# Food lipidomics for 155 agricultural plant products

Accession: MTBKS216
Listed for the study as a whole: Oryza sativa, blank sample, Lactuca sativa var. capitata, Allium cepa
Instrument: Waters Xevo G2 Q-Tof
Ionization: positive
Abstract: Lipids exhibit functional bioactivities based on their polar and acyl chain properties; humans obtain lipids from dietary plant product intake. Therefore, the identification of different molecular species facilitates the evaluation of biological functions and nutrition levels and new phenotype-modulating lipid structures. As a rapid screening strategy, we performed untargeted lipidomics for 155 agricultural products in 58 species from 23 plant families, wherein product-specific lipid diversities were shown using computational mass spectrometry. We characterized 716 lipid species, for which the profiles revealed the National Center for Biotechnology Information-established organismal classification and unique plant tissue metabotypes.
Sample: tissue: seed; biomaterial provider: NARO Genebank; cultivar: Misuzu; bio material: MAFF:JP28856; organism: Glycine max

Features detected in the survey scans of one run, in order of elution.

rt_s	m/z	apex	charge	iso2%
821	197.113	7.5e2	-	-
821	237.147	6.9e2	-	-
821	323.144	5.9e2	-	-
821	185.119	9.3e2	-	-
821	199.094	7.9e2	-	-
821	194.121	6.2e2	-	-
821	235.131	6.2e2	-	-
821	151.075	6.0e2	-	-
821	209.120	1.7e3	-	-
821	167.104	1.1e3	-	-
821	243.122	6.0e2	-	-
822	188.955	1.7e3	-	-
822	115.077	7.5e2	-	-
822	153.093	7.4e2	-	-
822	267.154	7.1e2	-	-
822	269.139	6.9e2	-	-
822	169.123	5.9e2	-	-
822	241.147	7.2e2	-	-
822	151.112	1.0e3	-	-
822	165.093	5.8e2	-	-
822	237.111	5.8e2	-	-
822	262.164	8.2e2	1	-
822	251.186	8.0e2	-	-
822	195.133	7.9e2	-	-
822	251.169	6.3e2	-	-
823	271.193	7.1e2	-	-
823	237.153	5.9e2	-	-
823	225.112	1.3e3	-	-
823	251.130	8.0e2	-	-
823	245.141	6.9e2	-	-
823	246.169	8.0e2	-	-
823	130.157	5.6e2	-	-
823	197.154	6.6e2	-	-
824	225.148	6.9e2	-	-
824	391.275	6.2e2	-	-
824	228.195	1.0e3	-	-
824	239.132	9.0e2	-	-
824	241.139	8.1e2	-	-
824	283.155	6.1e2	-	-
824	155.109	1.4e3	-	-
824	201.114	1.0e3	-	-
824	295.194	7.5e2	-	-
824	267.163	6.2e2	-	-
824	171.140	6.0e2	-	-
825	181.121	6.2e2	-	-
825	285.167	5.6e2	-	-
825	187.099	6.7e2	-	-
825	288.181	1.1e3	-	-
825	155.105	1.1e3	-	-
825	139.051	1.0e3	-	-
825	269.143	8.0e2	-	-
825	182.190	8.0e2	-	-
825	123.082	1.5e3	-	-
825	185.119	1.2e3	-	-
825	253.145	1.1e3	-	-
825	183.138	9.6e2	-	-
825	193.119	6.6e2	-	-
826	195.136	1.2e3	-	-
826	197.120	7.8e2	-	-
826	253.178	5.6e2	-	-
826	228.196	1.2e3	-	-
826	244.155	9.2e2	-	-
826	153.090	9.3e2	-	-
826	255.122	8.0e2	-	-
826	227.202	5.9e2	-	-
826	272.146	5.6e2	-	-
827	103.955	1.5e3	-	-
827	213.112	1.4e3	-	-
827	190.950	1.4e3	-	-
827	197.126	8.1e2	-	-
827	217.117	5.8e2	-	-
827	105.953	8.7e2	-	-
827	239.129	8.5e2	-	-
827	241.146	7.8e2	-	-
827	190.959	1.3e3	-	-
827	260.152	1.1e3	-	-
827	171.145	8.3e2	-	-
827	239.164	5.7e2	-	-
828	187.103	7.7e2	-	-
828	262.168	7.4e2	-	-
828	269.139	1.3e3	-	-
828	139.047	1.2e3	-	-
828	213.149	9.7e2	-	-
828	274.166	8.2e2	-	-
828	257.135	6.7e2	-	-
828	229.107	6.7e2	-	-
828	273.164	6.3e2	-	-
828	197.155	5.6e2	-	-
828	139.077	9.6e2	-	-
828	193.122	7.3e2	-	-
828	149.024	7.3e2	-	-
828	237.149	6.3e2	-	-
829	228.200	1.1e3	-	-
829	295.192	8.1e2	-	-
829	185.081	7.5e2	-	-
829	133.096	6.4e2	-	-
829	227.196	6.1e2	-	-
829	199.099	9.2e2	-	-
829	249.152	6.4e2	-	-
829	211.104	7.1e2	-	-
